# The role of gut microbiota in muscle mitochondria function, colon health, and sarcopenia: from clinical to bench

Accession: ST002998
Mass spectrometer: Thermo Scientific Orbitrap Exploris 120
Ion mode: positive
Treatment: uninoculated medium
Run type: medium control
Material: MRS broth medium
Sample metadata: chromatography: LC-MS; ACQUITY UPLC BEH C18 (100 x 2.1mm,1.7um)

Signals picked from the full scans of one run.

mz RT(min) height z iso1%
165.1 2.60 8.2e5 - -
797.5 2.60 7.8e5 - -
298.1 2.60 6.7e5 - -
377.2 2.60 6.6e5 - -
411.2 2.60 6.4e5 - -
311.1 2.61 7.0e5 - -
396.2 2.61 6.4e5 - -
444.3 2.61 6.1e5 - -
259.2 2.62 4.3e6 - -
458.2 2.62 2.7e6 1 25
103.1 2.62 2.0e6 - -
207.1 2.62 6.9e5 - -
456.3 2.62 5.8e5 - -
153.1 2.63 6.1e6 - -
149.1 2.63 6.0e6 - -
328.2 2.63 4.5e6 1 19
139.1 2.63 3.7e6 - -
262.1 2.63 2.5e6 - -
251.1 2.63 1.8e6 - -
1003.1 2.63 1.4e6 - -
279.1 2.63 1.3e6 - -
277.1 2.63 1.3e6 - -
241.1 2.63 1.1e6 - -
107.0 2.63 9.0e5 - -
293.1 2.63 8.6e5 - -
267.1 2.63 8.1e5 - -
273.2 2.63 7.7e5 - -
300.0 2.63 7.4e5 - -
214.1 2.63 5.7e5 - -
95.1 2.64 3.0e6 - -
242.1 2.64 2.3e6 - -
292.1 2.64 1.6e6 - -
490.3 2.64 1.3e6 - -
324.2 2.64 1.2e6 - -
466.2 2.64 8.9e5 - -
232.2 2.65 7.3e6 - -
314.2 2.65 3.2e6 - -
297.2 2.65 2.0e6 - -
704.1 2.65 1.2e6 - -
316.1 2.65 9.6e5 - -
409.2 2.65 7.3e5 - -
704.4 2.65 6.7e5 - -
319.1 2.66 3.1e6 - -
146.1 2.66 2.2e6 - -
700.4 2.66 1.8e6 1 36
159.1 2.66 1.7e6 - -
625.4 2.66 1.5e6 - -
488.2 2.66 1.1e6 - -
335.1 2.66 1.0e6 - -
170.1 2.66 9.0e5 - -
605.1 2.66 8.1e5 - -
428.2 2.66 6.1e5 - -
589.2 2.67 6.8e6 1 22
496.3 2.67 6.6e6 1 21
567.2 2.67 5.7e6 - -
322.1 2.67 3.2e6 - -
518.3 2.67 2.5e6 1 24
498.2 2.67 2.3e6 - -
373.2 2.67 1.7e6 - -
283.1 2.67 1.6e6 - -
413.2 2.67 1.2e6 - -
633.4 2.67 1.0e6 - -
639.4 2.67 8.8e5 - -
147.1 2.67 8.3e5 - -
512.3 2.67 6.8e5 - -
175.1 2.68 6.5e6 - -
135.1 2.68 4.1e6 - -
363.2 2.68 3.7e6 1 18
294.1 2.68 3.3e6 - -
243.1 2.68 2.9e6 - -
265.1 2.68 2.2e6 - -
226.1 2.68 1.6e6 - -
442.3 2.68 1.1e6 - -
89.1 2.68 1.1e6 - -
245.1 2.68 1.1e6 - -
177.1 2.68 8.7e5 - -
661.4 2.68 8.6e5 - -
281.1 2.68 8.5e5 - -
472.3 2.68 8.2e5 - -
358.2 2.69 3.8e6 - -
268.1 2.69 1.3e6 - -
275.1 2.69 1.3e6 - -
765.5 2.69 1.1e6 1 50
334.2 2.69 1.0e6 - -
384.2 2.69 6.4e5 - -
562.3 2.69 6.3e5 - -
431.2 2.69 6.1e5 - -
489.3 2.69 5.9e5 - -
252.1 2.70 6.0e6 - -
253.1 2.70 3.1e6 - -
689.4 2.70 2.1e6 1 39
407.2 2.70 1.7e6 - -
260.2 2.70 8.1e5 - -
300.2 2.70 6.1e5 - -
330.2 2.72 7.4e6 1 17
461.3 2.72 3.9e6 1 24
280.1 2.72 1.9e6 - -
371.2 2.72 1.8e6 1 16
345.2 2.72 1.6e6 - -
423.2 2.72 1.2e6 - -
